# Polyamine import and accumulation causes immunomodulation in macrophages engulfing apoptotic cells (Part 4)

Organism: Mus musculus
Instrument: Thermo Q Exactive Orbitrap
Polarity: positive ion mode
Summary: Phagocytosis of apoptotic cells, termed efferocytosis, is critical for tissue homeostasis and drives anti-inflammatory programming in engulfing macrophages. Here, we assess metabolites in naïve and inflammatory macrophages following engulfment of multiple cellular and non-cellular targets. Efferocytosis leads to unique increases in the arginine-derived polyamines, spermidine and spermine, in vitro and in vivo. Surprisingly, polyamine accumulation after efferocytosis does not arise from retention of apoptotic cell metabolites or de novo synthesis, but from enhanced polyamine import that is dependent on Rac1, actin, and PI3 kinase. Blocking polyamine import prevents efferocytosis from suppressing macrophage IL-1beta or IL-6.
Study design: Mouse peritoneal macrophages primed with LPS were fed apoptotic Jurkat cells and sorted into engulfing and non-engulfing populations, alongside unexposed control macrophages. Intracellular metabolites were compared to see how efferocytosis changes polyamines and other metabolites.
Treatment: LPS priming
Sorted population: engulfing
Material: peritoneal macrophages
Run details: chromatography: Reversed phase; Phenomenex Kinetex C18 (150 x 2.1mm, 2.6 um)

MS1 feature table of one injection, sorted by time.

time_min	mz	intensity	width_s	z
4.36	295.870	2.0e5	13	-
4.36	112.967	7.8e5	38	-
4.36	177.979	4.1e5	36	-
4.36	112.520	2.0e5	3	-
4.36	101.509	1.5e5	10	-
4.36	157.133	1.3e5	20	-
4.36	110.028	1.1e5	3	-
4.36	168.990	1.1e5	4	-
4.36	166.097	1.1e5	5	-
4.36	179.064	1.0e5	4	-
4.37	90.092	3.7e5	22	-
4.37	138.028	3.0e5	9	-
4.37	158.541	1.8e5	11	-
4.37	211.940	1.3e5	27	-
4.38	115.964	1.2e6	3	-
4.38	143.154	1.4e5	33	-
4.40	126.066	1.0e5	10	-
4.40	114.022	1.5e5	8	-
4.40	173.977	8.7e4	3	-
4.41	124.039	1.3e5	3	-
4.41	138.980	1.0e5	10	-
4.41	80.050	1.0e5	4	-
4.41	135.945	9.1e4	2	-
4.41	99.013	9.4e5	24	-
4.41	105.520	2.2e5	36	-
4.41	112.520	1.9e5	2	-
4.41	141.953	1.5e5	7	-
4.41	169.122	1.0e5	3	-
4.41	135.066	8.6e4	4	-
4.41	123.092	8.0e4	3	-
4.42	110.017	3.7e5	5	-
4.42	119.523	1.0e5	8	-
4.43	98.516	2.8e5	18	-
4.43	183.101	9.2e4	5	-
4.43	230.889	9.9e4	10	-
4.43	173.956	9.1e4	6	-
4.43	272.901	8.9e4	3	-
4.43	124.978	7.9e4	2	-
4.43	120.081	7.8e4	5	-
4.43	100.059	7.8e4	3	-
4.44	112.520	1.3e5	2	-
4.44	134.118	8.1e4	5	-
4.44	183.982	1.6e5	6	-
4.44	176.952	1.1e5	6	-
4.45	113.960	2.1e5	18	-
4.45	73.085	9.4e4	5	-
4.45	141.952	1.3e5	5	-
4.45	124.039	1.3e5	5	-
4.45	98.517	1.2e5	16	-
4.45	172.996	7.8e4	5	-
4.47	87.005	5.5e5	26	-
4.47	90.009	2.3e5	2	-
4.47	112.520	1.4e5	3	-
4.47	77.002	1.2e5	2	-
4.47	191.001	9.8e4	3	-
4.47	116.018	8.9e4	4	-
4.47	190.979	8.1e4	6	-
4.47	213.185	7.8e4	3	-
4.48	151.097	7.2e4	6	-
4.48	260.924	7.2e4	4	-
4.48	145.097	7.0e4	11	-
4.49	90.009	2.4e5	6	-
4.49	115.519	8.1e4	3	-
4.50	144.138	8.2e4	14	-
4.50	168.990	1.2e5	12	-
4.50	98.962	8.6e4	22	-
4.50	105.017	7.9e4	4	-
4.50	112.956	7.8e4	6	-
4.50	194.979	7.4e4	3	-
4.50	272.901	6.7e4	3	-
4.51	139.047	8.4e4	2	-
4.52	289.888	1.1e5	6	-
4.52	112.520	9.6e4	5	-
4.53	248.900	9.9e4	35	-
4.54	367.990	6.3e4	2	-
4.54	117.074	6.9e4	2	-
4.55	302.895	7.3e4	2	-
4.55	128.971	6.9e4	4	-
4.55	100.059	6.6e4	3	-
4.55	218.983	7.8e4	5	-
4.55	209.153	6.8e4	4	-
4.56	153.054	1.0e5	3	-
4.56	176.953	7.5e4	3	-
4.56	73.085	7.0e4	2	-
4.57	179.063	8.3e4	4	-
4.57	183.101	6.8e4	2	-
4.57	160.969	2.3e5	29	-
4.57	124.039	1.7e5	4	-
4.57	214.003	8.3e4	6	-
4.57	264.054	7.4e4	2	-
4.57	138.055	6.7e4	6	-
4.57	143.975	6.4e4	3	-
4.57	123.117	6.2e4	4	-
4.58	173.977	8.3e4	27	-
4.58	228.232	8.1e4	8	-
4.58	188.995	7.2e4	2	-
4.58	140.982	7.0e4	5	-
4.58	417.845	6.9e4	3	-
4.58	199.132	9.8e4	9	-
4.58	181.122	8.5e4	9	-
